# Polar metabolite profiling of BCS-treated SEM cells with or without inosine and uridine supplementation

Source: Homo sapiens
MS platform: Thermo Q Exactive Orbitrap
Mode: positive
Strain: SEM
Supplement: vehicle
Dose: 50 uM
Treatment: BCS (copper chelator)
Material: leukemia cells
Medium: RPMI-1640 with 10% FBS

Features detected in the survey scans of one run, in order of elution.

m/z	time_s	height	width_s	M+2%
444.135	565	2.1e5	32	-
251.041	565	1.9e5	17	-
415.028	565	1.5e5	17	-
297.134	565	1.5e5	86	-
147.029	565	1.3e5	28	-
473.032	565	1.3e5	18	-
158.045	565	1.1e5	16	-
71.939	565	1.1e5	101	-
465.065	565	1.1e5	14	-
285.058	565	1.0e5	15	-
433.331	565	8.8e4	20	-
112.039	566	6.8e5	59	-
204.050	566	4.5e5	15	-
212.065	566	2.1e5	23	-
361.076	566	1.9e5	24	-
290.269	566	1.4e5	29	-
441.103	566	1.2e5	9	-
97.028	566	1.0e5	19	-
813.683	566	9.7e4	18	-
385.061	567	7.3e5	6	-
239.066	567	5.7e5	8	-
303.082	567	4.5e5	8	-
368.082	567	3.4e5	12	-
91.054	567	1.5e5	72	-
276.090	567	1.5e5	17	-
230.175	567	1.2e5	85	-
318.081	567	1.1e5	16	-
110.024	567	1.1e5	13	-
172.024	567	1.1e5	63	-
231.061	567	1.1e5	13	-
410.129	567	9.4e4	14	-
389.070	569	1.2e5	19	-
128.143	569	9.4e4	55	-
506.257	569	8.0e4	26	-
244.190	570	8.3e5	275	-
221.077	570	6.9e5	14	-
444.079	570	2.4e5	14	-
338.091	570	1.8e5	14	-
373.074	570	1.4e5	57	-
388.087	570	1.3e5	15	-
186.062	570	1.0e5	6	-
156.102	570	8.0e4	6	-
236.076	571	4.0e5	21	-
449.034	571	1.9e5	13	-
187.021	571	1.8e5	14	-
379.027	571	1.4e5	29	-
420.319	571	1.2e5	200	-
407.081	571	1.2e5	41	-
314.074	572	2.3e5	14	-
449.090	572	1.3e5	49	-
142.123	572	1.0e5	9	-
429.063	572	9.6e4	12	-
163.112	572	8.7e4	7	-
353.107	573	1.9e5	31	-
721.506	574	2.2e5	94	-
231.069	574	2.1e5	45	-
232.140	574	1.1e5	13	-
324.059	574	1.0e5	24	-
199.144	574	9.0e4	6	-
391.086	575	1.9e5	61	-
198.149	575	1.6e5	175	-
202.071	575	1.4e5	24	-
244.045	575	1.1e5	15	-
526.431	575	1.0e5	73	-
358.368	575	9.3e4	27	-
209.154	577	1.4e5	93	-
123.092	577	9.4e4	37	-
344.227	577	8.8e4	111	-
409.097	577	8.3e4	15	-
237.164	577	7.5e4	7	-
414.124	577	7.0e4	12	-
446.094	578	8.7e5	6	-
257.077	578	8.5e5	5	-
276.071	578	8.4e5	5	-
461.358	578	7.3e5	88	-
164.103	578	6.7e5	5	-
304.066	578	6.6e5	5	-
339.103	578	5.9e5	5	-
294.082	578	5.7e5	68	-
249.108	578	5.7e5	5	-
242.066	578	4.8e5	7	-
214.071	578	3.9e5	5	-
354.336	578	3.2e5	15	-
347.071	578	3.0e5	5	-
264.071	578	2.9e5	54	-
243.026	578	2.6e5	15	-
288.071	578	2.6e5	5	-
338.076	578	2.5e5	16	-
412.389	578	2.4e5	61	-
203.066	578	2.4e5	37	-
406.059	578	2.2e5	6	-
368.082	578	2.1e5	15	-
442.118	578	2.0e5	58	-
680.478	578	1.8e5	143	-
164.128	578	1.7e5	43	-
212.056	578	1.6e5	55	-
390.103	578	1.5e5	46	-
188.092	578	1.5e5	141	-
436.108	578	1.5e5	7	-
394.352	578	1.3e5	84	-
